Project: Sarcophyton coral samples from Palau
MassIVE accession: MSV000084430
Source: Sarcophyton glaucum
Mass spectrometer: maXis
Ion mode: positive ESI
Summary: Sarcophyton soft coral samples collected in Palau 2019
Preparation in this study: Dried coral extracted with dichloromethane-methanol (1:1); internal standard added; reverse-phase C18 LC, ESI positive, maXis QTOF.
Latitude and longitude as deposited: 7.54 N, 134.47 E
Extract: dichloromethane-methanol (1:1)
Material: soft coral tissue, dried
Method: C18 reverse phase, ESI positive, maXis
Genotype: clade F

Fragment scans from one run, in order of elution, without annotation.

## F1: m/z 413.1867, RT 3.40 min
413.187 999
353.162 626
355.174 211
369.197 111
354.162 98
131.059 83
370.211 73
371.204 69
309.169 64
105.039 63
356.178 62
185.070 60
81.035 58
126.039 57
399.201 57
357.160 56
213.110 55
411.209 55
254.154 52

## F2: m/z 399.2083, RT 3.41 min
399.208 999
339.183 246
397.185 202
341.199 147
209.112 112
340.183 96
337.172 86
133.942 83
385.188 82
357.165 78
98.952 78
169.079 73
115.929 72
183.013 69
148.988 63
255.117 63
383.209 62
113.935 59
224.925 58
395.958 57
153.043 55
262.909 55
379.208 55
381.191 55

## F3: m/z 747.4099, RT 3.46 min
385.191 999
386.194 272
413.186 160
399.206 87
387.201 77
371.195 72
397.194 56
391.232 53
427.205 46
400.206 42

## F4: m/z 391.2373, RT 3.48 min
391.237 999
389.221 226
389.187 208
329.234 170
168.153 107
133.074 101
147.057 89
295.158 88
145.076 84
197.111 77
119.057 75
267.159 73
159.093 68
313.166 67
273.064 66
135.053 60
175.086 59
209.111 59
285.169 56
149.071 55
373.219 53
255.122 53
183.011 52
198.122 49
147.093 47
187.012 47
211.092 47
373.188 47

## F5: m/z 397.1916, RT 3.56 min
397.191 999
339.146 316
337.166 132
339.180 84
338.141 83
355.177 43
279.128 38
184.113 37
340.151 33
357.196 30
133.077 29
379.181 28
244.097 27
129.040 26
131.062 26
319.154 26
166.996 25
195.097 25
211.132 25
93.037 24
130.974 22
358.193 22
115.931 21
239.116 21
155.061 20
359.176 20
380.187 20
215.097 20

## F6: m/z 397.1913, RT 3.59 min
397.191 999
337.167 151
339.145 95
339.183 76
338.150 39
379.179 38
171.096 29
340.151 29
145.074 28
395.206 26
159.093 23
115.928 22
130.973 21
119.056 20
297.171 18
131.057 17
335.192 17
197.114 16
251.161 15
377.195 15
357.170 15
133.073 14
340.186 13
380.187 13
319.156 13
93.037 13
157.077 13
183.095 13

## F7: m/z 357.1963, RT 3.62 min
189.106 999
297.171 946
357.195 532
315.184 525
157.077 493
195.098 427
171.094 425
213.108 415
269.177 367
145.075 330
143.059 319
181.080 293
105.039 290
231.119 283
169.078 273
355.179 264
159.093 251
209.114 245
216.098 233
133.073 233
241.107 230
190.110 215
119.057 214
229.103 211
173.072 201
197.113 198
155.062 189
121.072 184

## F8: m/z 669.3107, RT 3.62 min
669.310 999
507.253 136
622.031 60
508.256 52
355.182 39
343.133 25
353.161 22
357.195 22
604.262 19
623.033 18
397.191 16
421.121 13
356.182 11
329.163 11
296.241 10
463.140 9
371.173 9
371.144 8
528.246 8
173.112 7
345.233 7
667.368 7
309.164 7
149.109 7
529.248 7
262.103 7
365.092 6
311.053 6

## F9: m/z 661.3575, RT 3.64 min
661.356 999
601.333 159
343.216 81
602.338 52
529.314 38
345.227 32
341.200 31
469.285 26
342.200 25
344.217 23
530.316 19
603.344 16
528.304 13
527.299 11
329.165 10
346.232 10
163.088 10
357.195 9
243.114 8
234.108 8
339.183 8
622.038 8
470.281 7
173.111 7
397.194 6

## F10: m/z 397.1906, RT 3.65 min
397.190 999
337.167 284
339.181 155
319.157 114
379.183 94
115.930 60
338.173 59
395.209 59
157.077 57
339.148 45
159.091 45
133.077 44
297.172 43
167.062 41
349.269 41
179.015 40
135.052 35
395.249 34
181.079 34
252.180 33
285.936 31
341.191 30
214.082 29
310.854 29
133.944 28
269.173 28

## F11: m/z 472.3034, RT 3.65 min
408.301 999
472.302 869
409.306 405
392.309 79
337.263 75
166.061 49

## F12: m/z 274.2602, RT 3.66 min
274.261 999
256.247 165
106.055 105
88.041 79
158.902 67
254.233 59
230.222 41
210.933 39
119.058 36
102.060 35
178.043 31
214.907 31
133.076 31
148.994 31
157.077 31
116.969 29
257.254 28
227.059 28

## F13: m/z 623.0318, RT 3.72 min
623.032 999
540.003 869
477.985 289
558.015 271
475.990 190
393.963 183
455.982 137
415.966 114
413.970 108
541.006 91
331.943 90
351.951 57
457.976 45
289.930 42
353.945 39

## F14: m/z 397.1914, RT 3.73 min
397.191 999
339.182 639
337.167 542
340.187 141
395.211 90
338.174 83
145.076 70
353.196 55
381.197 55
133.074 54
159.090 52
379.180 51
82.977 48
131.056 43
243.126 42
143.062 41
105.040 41
148.060 41
107.056 40
321.173 37
195.096 37
181.078 36
209.112 36
221.114 35
119.054 34
169.076 34
107.019 32
201.106 32

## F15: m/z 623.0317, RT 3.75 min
623.031 999
540.004 778
477.986 294
558.014 267
475.990 173
393.963 156
455.983 142
413.970 105
415.967 102
541.006 82
331.943 76
351.952 71
457.977 39
287.936 38
353.946 37
289.931 36

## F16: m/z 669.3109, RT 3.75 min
669.311 999
507.253 123
355.179 120
508.257 34
622.029 28
343.129 17
356.184 15
357.191 14
399.209 11
347.084 10
340.186 10
373.186 9
341.204 8
353.177 8
371.173 8
262.103 7
339.184 7
259.064 7
369.197 6
171.101 5
375.173 5

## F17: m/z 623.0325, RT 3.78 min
623.032 999
540.004 861
477.986 321
558.015 250
455.983 173
475.990 168
393.963 167
331.943 109
415.966 109
413.970 108
541.008 98
351.951 84
289.931 65
457.979 47
478.983 37
287.934 37

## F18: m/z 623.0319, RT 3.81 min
623.032 999
540.005 721
477.985 298
558.015 272
393.963 162
475.990 158
455.983 146
413.970 96
415.967 93
541.006 90
331.943 85
351.952 52
457.979 41
289.931 40

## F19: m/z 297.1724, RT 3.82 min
145.075 999
219.156 861
159.093 702
205.137 661
195.095 497
183.093 468
131.058 432
247.153 431
143.060 418
191.087 414
105.039 398
201.144 398
119.055 396
251.163 392
209.113 356
197.112 343
147.090 322
173.110 308
253.177 278
182.086 265
169.077 252
171.094 248
211.129 248
157.077 239
185.110 225
220.158 217
133.074 215
205.102 215

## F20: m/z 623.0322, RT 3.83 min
623.032 999
540.004 806
477.986 317
558.015 273
393.964 171
475.990 170
455.983 157
413.970 124
415.966 107
331.943 87
541.005 81
351.952 62
457.978 50
289.930 48
478.985 39
373.956 38
291.926 38
311.937 37

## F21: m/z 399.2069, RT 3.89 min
399.207 999
381.195 295
321.171 150
339.183 90
382.200 59
197.113 34
322.174 32
145.075 26
215.125 23
105.038 21
159.093 20
121.072 19
131.057 19
169.077 17
119.057 17
155.060 15
157.077 15
185.111 14
299.188 14
107.054 14
171.093 13
143.060 12

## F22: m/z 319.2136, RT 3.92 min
319.213 999
157.076 187
107.055 178
119.056 175
145.076 174
133.074 172
131.058 170
183.096 167
105.039 152
147.092 149
169.079 146
197.112 141
93.037 140
161.072 125
201.107 124
173.109 117
121.072 109
171.092 109
159.092 99
155.062 97
185.111 92
143.059 92
175.088 91
161.109 88
95.051 85
135.053 84
158.081 79
109.072 77

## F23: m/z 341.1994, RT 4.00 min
341.197 999
339.180 211
121.075 157
157.075 141
195.095 134
159.095 113
231.124 99
131.060 97
91.021 91
167.062 90
209.110 86
199.122 85
145.076 82
203.122 82
162.902 81
197.110 71
147.091 70
177.021 67
135.091 66
210.083 66
121.033 63
84.044 63
204.126 63
204.939 61
155.064 60
185.075 60
237.145 58
280.259 58

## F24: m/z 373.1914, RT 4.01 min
373.190 999
313.168 423
105.040 238
371.211 195
119.057 190
107.055 182
183.093 178
371.172 176
355.175 163
131.058 153
135.053 151
149.068 147
143.059 138
173.071 130
209.113 128
195.096 126
133.072 125
145.074 122
331.184 121
157.074 117
147.089 113
197.112 108
161.073 106
225.145 105
159.093 97
203.047 97
100.941 90
215.089 89

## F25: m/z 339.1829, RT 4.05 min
339.184 999
159.092 45
181.083 41
107.052 38
133.075 30
185.111 29
171.095 28
105.038 27
191.019 27
213.112 27
119.058 25
337.167 25
109.072 21
147.053 20
149.067 19
181.037 19
135.051 19
157.076 19
131.063 19
152.086 19
173.110 19
175.125 19
205.084 18
233.050 18
170.084 18
225.105 18
147.088 17
227.167 17

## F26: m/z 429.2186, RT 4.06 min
429.218 999
369.195 229
370.201 57
147.090 33
367.180 27
140.117 26
133.075 24
81.034 23
412.212 22
371.213 21
123.088 18
145.075 16
427.208 16
275.130 16
387.232 16
427.255 16
91.021 14
237.152 13
203.120 13
411.211 13
199.125 12
85.030 12
155.061 12
293.093 12
339.179 12
225.105 12
304.215 12
119.057 12

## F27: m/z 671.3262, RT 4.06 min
671.326 999
355.178 711
339.184 134
357.194 128
356.182 122
353.163 113
509.270 100
510.274 37
354.165 35
359.209 31

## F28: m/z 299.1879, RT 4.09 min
145.075 999
169.078 845
157.075 659
253.179 656
197.112 577
171.094 574
183.096 569
155.061 566
143.059 534
159.094 512
119.055 502
299.188 451
147.090 445
133.075 437
281.176 432
93.036 418
121.073 410
105.039 410
173.111 389
135.054 384
131.058 370
163.088 366
107.054 356
199.127 328
95.053 324
117.040 324
211.129 304
159.058 301

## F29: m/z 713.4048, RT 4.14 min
339.183 999
397.191 534
340.187 241
399.206 167
398.195 137
341.197 116
353.159 84
343.215 60
401.221 43

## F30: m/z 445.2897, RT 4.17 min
137.033 999
443.238 572
175.052 369
383.178 285
189.070 247
135.089 242
133.074 241
153.102 239
383.211 204
109.070 188
145.075 175
229.107 171
205.067 170
107.055 169
177.068 161
443.199 160
81.034 159
91.020 156
175.126 154
233.107 154
187.054 150
323.189 146
147.020 140
201.073 139
119.056 125
213.071 121
149.108 118
215.089 118

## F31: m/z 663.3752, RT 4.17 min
137.033 999
115.011 247
345.232 235
339.181 229
311.102 213
175.038 176
660.483 173
135.090 169
343.213 147
340.188 135
353.163 133
107.056 95
177.144 92
203.087 88
661.483 87
133.074 86
96.996 85
121.072 84
147.092 83
109.070 82
393.273 64
335.176 62
161.109 62
93.038 62
161.036 59
138.038 58
149.106 57
215.084 56

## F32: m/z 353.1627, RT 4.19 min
353.164 999
159.057 44
149.072 40
107.053 39
145.072 38
175.089 36
157.078 36
105.037 34
143.058 27
197.113 27
119.058 25
203.087 24
93.038 22
211.131 22
299.118 21
159.092 21
199.096 20
117.039 19
169.080 18
146.061 17
131.051 17
251.158 17
275.043 16
149.111 16
151.052 16
91.019 16
147.089 16
291.173 16

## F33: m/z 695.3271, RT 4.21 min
695.327 999
533.270 126
535.285 38
534.275 36
357.148 24
359.208 23
356.137 17
536.290 14
383.171 13
347.084 12
373.223 10
389.185 9
373.200 9
381.193 9
339.181 9
345.233 8
275.109 8
692.419 8
357.196 8
385.185 7
341.201 7
375.189 7
693.324 6
421.127 6
361.218 6
295.063 6
374.192 6
343.214 5

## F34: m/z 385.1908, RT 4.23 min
295.066 999
385.192 525
296.070 350
383.177 225
276.119 170
156.011 144
107.056 131
158.976 129
131.062 118
325.206 113
335.133 111
130.973 108
357.144 107
133.073 96
311.147 90
166.999 85
148.986 83
369.193 81
91.020 79
204.995 77
145.073 75
355.179 75
118.988 73
199.129 73
108.060 72
297.127 72
315.151 72
302.075 71

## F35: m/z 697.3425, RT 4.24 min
697.342 999
535.286 110
357.147 65
695.326 60
536.290 31
276.116 20
365.095 17
347.087 10
358.150 9
421.127 9
533.273 8
397.193 7
537.291 6
228.042 6
156.013 5
694.338 5
339.184 5

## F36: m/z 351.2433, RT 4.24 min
119.056 999
175.125 865
105.038 795
259.192 793
121.071 781
145.076 739
135.089 722
147.091 611
133.074 608
131.057 589
149.107 554
173.109 502
95.052 484
159.093 480
107.054 472
93.038 415
241.178 413
143.058 397
91.020 367
171.094 315
161.107 283
163.125 277
213.145 257
185.112 256
165.065 253
150.106 240
149.071 238
311.943 208

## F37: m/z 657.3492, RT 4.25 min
339.183 999
340.187 188
341.198 112
333.233 109
343.214 54
84.995 52
145.023 50
355.178 50
161.108 49
127.010 43
259.191 41

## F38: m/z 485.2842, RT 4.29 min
485.283 999
137.033 220
483.267 76
135.089 49
175.055 31
243.120 29
203.088 22
177.067 20
163.052 19
411.205 17
163.126 17
147.089 15
109.070 15
123.088 14
93.039 14
95.053 14
161.108 13
107.054 13
105.038 12
133.075 12
175.123 11
159.092 11
149.034 11
189.070 11
136.094 11
81.033 11
331.181 10
201.071 10

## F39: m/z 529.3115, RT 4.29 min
529.312 999
469.289 364
470.290 111
527.296 92
526.286 79
466.262 28
467.274 18
349.196 18
264.117 16
471.297 16

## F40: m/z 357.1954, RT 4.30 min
355.178 999
357.194 971
209.113 320
157.075 272
169.077 267
182.085 210
145.075 200
195.097 193
119.055 181
159.093 180
171.094 178
183.095 158
181.080 154
133.074 138
143.060 131
223.129 126
251.161 121
175.089 118
107.054 110
131.057 98
185.113 91
201.109 90
253.178 89
167.061 88
155.059 86
194.086 76
187.091 76
91.021 75

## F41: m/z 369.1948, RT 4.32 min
369.194 999
145.075 50
353.202 49
175.089 47
311.149 42
151.086 41
135.053 40
121.075 38
187.095 37
131.058 35
133.075 35
181.083 33
109.069 32
123.089 32
202.090 28
193.084 28
120.948 26
199.129 26
229.907 26
236.947 26
251.166 25
58.920 25
149.071 25
137.034 25
165.107 24
120.060 24
165.027 24
162.984 23

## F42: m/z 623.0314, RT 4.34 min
623.031 999
540.004 899
477.986 325
558.016 291
475.990 194
393.963 185
455.983 170
415.967 123
413.970 111
541.006 96
331.943 91
351.950 70
289.930 63
457.976 56
395.961 46
125.963 40
478.983 39
373.956 38

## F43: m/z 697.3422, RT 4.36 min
697.342 999
535.286 107
357.146 48
536.289 28
276.117 19
383.177 11
381.194 10
339.182 8
385.222 7
347.081 6
385.187 6
537.292 6
694.334 5

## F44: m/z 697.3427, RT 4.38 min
697.343 999
535.285 112
383.176 84
363.161 47
339.183 39
536.289 38
385.228 35
381.193 29
299.190 29
369.194 26
357.148 21
385.190 21
379.177 19
281.175 16
384.181 16
364.162 15
355.155 13
382.195 13
271.190 12
253.179 12
340.183 11
300.192 10
353.165 9
197.113 8
183.097 8
361.166 8
373.164 7
121.073 7

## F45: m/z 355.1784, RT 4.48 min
355.178 999
353.162 173
311.154 11
329.165 10
105.038 7

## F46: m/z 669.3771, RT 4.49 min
353.163 999
355.179 850
354.166 220
356.182 146
339.183 91

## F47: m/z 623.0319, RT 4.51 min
623.032 999
540.004 784
477.985 295
558.016 247
475.990 151
393.964 139
455.983 130
415.967 98
413.971 94
541.008 86
331.944 71
351.951 53
457.977 46
289.930 38

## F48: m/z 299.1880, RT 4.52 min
253.180 999
143.059 903
145.074 894
299.189 876
213.145 804
169.078 790
119.056 789
197.111 769
157.077 722
161.073 704
159.094 658
105.038 643
183.096 631
133.073 620
173.109 616
131.058 612
95.053 573
171.094 571
155.062 548
121.072 544
281.177 538
173.074 502
185.076 493
185.110 490
159.054 456
93.035 446
149.071 426
225.110 420

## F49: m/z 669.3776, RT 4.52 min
355.179 999
353.163 879
356.182 164
354.167 145
339.184 92
357.192 44

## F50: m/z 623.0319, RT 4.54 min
623.032 999
540.004 778
477.986 323
558.016 273
475.990 190
393.963 175
455.982 160
413.971 120
415.966 118
331.943 103
541.006 90
351.952 62
457.979 50
269.923 47
289.931 41
478.985 41
373.958 38
329.946 36
353.947 35

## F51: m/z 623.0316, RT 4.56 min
623.032 999
540.004 889
477.986 356
558.016 286
393.963 192
455.983 176
475.989 169
413.970 145
415.966 107
331.944 96
541.007 95
351.951 72
289.929 56
457.979 52
353.947 40
